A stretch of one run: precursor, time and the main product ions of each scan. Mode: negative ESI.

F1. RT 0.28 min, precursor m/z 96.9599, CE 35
peak_mz = [77.0430, 78.9588, 79.9571, 96.9598];
RelativeIntensity = [4, 61, 49, 100];

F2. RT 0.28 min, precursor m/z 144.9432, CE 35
peak_mz = [51.4090, 53.8914, 55.2153, 68.7242, 70.1409, 71.6247, 78.7341, 79.3286, 93.5066, 101.6874, 119.7012, 121.0770, 139.1751, 141.2355, 143.2504];
RelativeIntensity = [77, 77, 76, 100, 80, 86, 81, 89, 86, 86, 85, 74, 82, 78, 74];

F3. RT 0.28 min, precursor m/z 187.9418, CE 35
peak_mz = [57.8924, 61.9880, 141.8678, 159.8785];
RelativeIntensity = [3, 37, 100, 22];

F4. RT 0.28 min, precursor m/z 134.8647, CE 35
peak_mz = [80.5154, 89.0239, 105.8854, 134.8648];
RelativeIntensity = [11, 41, 13, 100];

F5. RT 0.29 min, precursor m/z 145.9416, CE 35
peak_mz = [53.0414, 56.9196, 61.9880, 126.8976];
RelativeIntensity = [44, 40, 100, 52];

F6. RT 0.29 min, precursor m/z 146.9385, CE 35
peak_mz = [58.9585, 61.9881];
RelativeIntensity = [1, 100];

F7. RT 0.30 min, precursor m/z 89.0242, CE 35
peak_mz = [50.7643, 51.0284, 63.7218, 63.7237, 82.2618, 89.0242];
RelativeIntensity = [15, 14, 17, 16, 19, 100];

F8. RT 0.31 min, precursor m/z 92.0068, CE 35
peak_mz = [56.6079, 58.2111, 77.2791, 77.6516, 84.0784];
RelativeIntensity = [98, 87, 100, 98, 94];

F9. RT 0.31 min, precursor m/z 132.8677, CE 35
peak_mz = [50.2014, 51.4660, 63.7642, 68.5912, 84.8940, 89.3930, 91.0666, 132.8675];
RelativeIntensity = [9, 9, 11, 10, 11, 10, 10, 100];

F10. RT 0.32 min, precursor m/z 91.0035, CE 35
peak_mz = [54.6371, 71.3664];
RelativeIntensity = [93, 100];

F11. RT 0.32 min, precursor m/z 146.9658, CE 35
peak_mz = [61.9881];
RelativeIntensity = [100];

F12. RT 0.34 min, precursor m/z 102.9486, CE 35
peak_mz = [72.1803, 76.5878, 81.4748];
RelativeIntensity = [82, 100, 87];

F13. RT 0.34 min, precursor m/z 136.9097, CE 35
peak_mz = [50.0096, 51.6324, 55.1602, 59.4736, 62.7648, 62.8309, 81.3531, 82.4246, 90.2627, 93.0342, 125.5706, 132.5678];
RelativeIntensity = [75, 72, 77, 72, 82, 70, 73, 70, 66, 100, 76, 73];

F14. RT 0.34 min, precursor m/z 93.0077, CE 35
peak_mz = [53.9510, 59.1229, 61.1265, 66.5720, 89.7147];
RelativeIntensity = [100, 80, 73, 88, 83];

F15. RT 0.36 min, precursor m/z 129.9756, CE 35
peak_mz = [58.2161, 61.5975, 61.9881, 67.2692, 83.0540, 85.7720, 93.7104, 116.9085];
RelativeIntensity = [2, 2, 100, 2, 2, 2, 2, 2];

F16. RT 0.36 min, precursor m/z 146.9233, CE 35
peak_mz = [58.9585, 61.9881];
RelativeIntensity = [1, 100];

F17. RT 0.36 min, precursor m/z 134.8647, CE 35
peak_mz = [89.0239, 93.8732, 96.9109, 99.9187, 134.8651];
RelativeIntensity = [35, 9, 8, 8, 100];

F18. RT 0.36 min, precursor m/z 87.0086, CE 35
peak_mz = [51.9174, 61.8059, 67.3291, 68.6643, 81.6685];
RelativeIntensity = [89, 79, 85, 89, 100];

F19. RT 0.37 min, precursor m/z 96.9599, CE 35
peak_mz = [71.9943, 78.9587, 79.9571, 96.9598];
RelativeIntensity = [4, 62, 51, 100];

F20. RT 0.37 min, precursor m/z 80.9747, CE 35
peak_mz = [61.6330, 61.7130, 76.6039];
RelativeIntensity = [100, 85, 84];

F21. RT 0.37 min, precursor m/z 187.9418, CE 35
peak_mz = [61.9881, 82.8888, 109.8967, 131.0280, 141.8678, 159.8783];
RelativeIntensity = [38, 3, 4, 3, 100, 24];

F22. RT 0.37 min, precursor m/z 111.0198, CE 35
peak_mz = [51.5340, 52.1639, 62.3374, 66.2241, 67.0801, 90.6157];
RelativeIntensity = [100, 94, 78, 87, 83, 84];

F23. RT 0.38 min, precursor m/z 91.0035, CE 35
peak_mz = [55.1459, 56.9959];
RelativeIntensity = [100, 83];

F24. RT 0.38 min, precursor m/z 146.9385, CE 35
peak_mz = [61.9881];
RelativeIntensity = [100];

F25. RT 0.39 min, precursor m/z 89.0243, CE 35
peak_mz = [57.5917, 61.2305, 76.6600, 89.0240];
RelativeIntensity = [13, 18, 14, 100];

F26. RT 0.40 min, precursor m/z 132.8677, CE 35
peak_mz = [52.1481, 56.5532, 56.6917, 60.3386, 63.4055, 80.2155, 121.7241, 131.1231, 132.8675];
RelativeIntensity = [10, 10, 12, 10, 10, 10, 11, 9, 100];

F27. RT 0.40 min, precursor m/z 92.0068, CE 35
peak_mz = [58.4830, 69.2842, 82.9766, 83.2516];
RelativeIntensity = [90, 96, 100, 98];

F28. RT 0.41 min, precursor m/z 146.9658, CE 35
peak_mz = [61.9881];
RelativeIntensity = [100];

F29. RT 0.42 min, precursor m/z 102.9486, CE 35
peak_mz = [73.8331, 83.2097, 83.7357, 86.7990, 88.0640, 92.1484, 100.7605];
RelativeIntensity = [100, 91, 93, 87, 86, 100, 95];

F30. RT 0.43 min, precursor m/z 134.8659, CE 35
peak_mz = [51.9030, 85.8936, 89.0240, 94.9112, 134.8650];
RelativeIntensity = [8, 9, 44, 9, 100];

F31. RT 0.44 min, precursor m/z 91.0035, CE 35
peak_mz = [51.4864, 53.2583, 58.2984];
RelativeIntensity = [91, 96, 100];

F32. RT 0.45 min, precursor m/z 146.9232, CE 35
peak_mz = [61.9881];
RelativeIntensity = [100];

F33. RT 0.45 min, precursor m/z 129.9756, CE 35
peak_mz = [61.0218, 61.9881, 70.9523, 95.9464];
RelativeIntensity = [2, 100, 3, 2];

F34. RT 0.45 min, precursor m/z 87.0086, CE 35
peak_mz = [54.2870, 62.9539, 66.4665, 76.0104];
RelativeIntensity = [85, 82, 100, 94];

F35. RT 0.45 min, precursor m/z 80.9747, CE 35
peak_mz = [50.6592, 51.6375, 57.3364, 57.5543, 58.0896, 58.8876, 61.7400, 70.3877, 70.5060, 79.1182];
RelativeIntensity = [84, 81, 87, 100, 92, 89, 75, 86, 82, 87];

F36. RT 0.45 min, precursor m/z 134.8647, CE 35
peak_mz = [89.0240, 92.0251, 99.0047, 134.8653];
RelativeIntensity = [49, 11, 11, 100];

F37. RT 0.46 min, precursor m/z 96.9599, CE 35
peak_mz = [50.0253, 63.9427, 78.9587, 79.9571, 96.9598];
RelativeIntensity = [4, 5, 68, 58, 100];

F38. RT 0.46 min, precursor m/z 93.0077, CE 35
peak_mz = [52.6290, 55.8613, 63.5311, 69.3394, 69.6757, 72.7875, 73.4565, 75.2753, 75.8340, 77.8311, 85.3324];
RelativeIntensity = [83, 85, 70, 80, 74, 92, 71, 74, 75, 78, 100];

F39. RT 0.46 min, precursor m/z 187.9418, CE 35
peak_mz = [61.9881, 69.0521, 112.0608, 125.8727, 135.0122, 137.8679, 141.8678, 159.8782];
RelativeIntensity = [51, 5, 5, 6, 5, 5, 100, 20];

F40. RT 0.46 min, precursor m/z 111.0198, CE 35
peak_mz = [53.6594, 53.8374, 60.0057, 60.7425, 64.3538, 70.4233, 73.6725, 98.4010];
RelativeIntensity = [100, 94, 95, 100, 100, 90, 97, 94];

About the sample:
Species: Vibrio cholerae
MS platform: Thermo Fusion Orbitrap
Strain: N16961 background
Method: rp neg
Material: bacterial cells
This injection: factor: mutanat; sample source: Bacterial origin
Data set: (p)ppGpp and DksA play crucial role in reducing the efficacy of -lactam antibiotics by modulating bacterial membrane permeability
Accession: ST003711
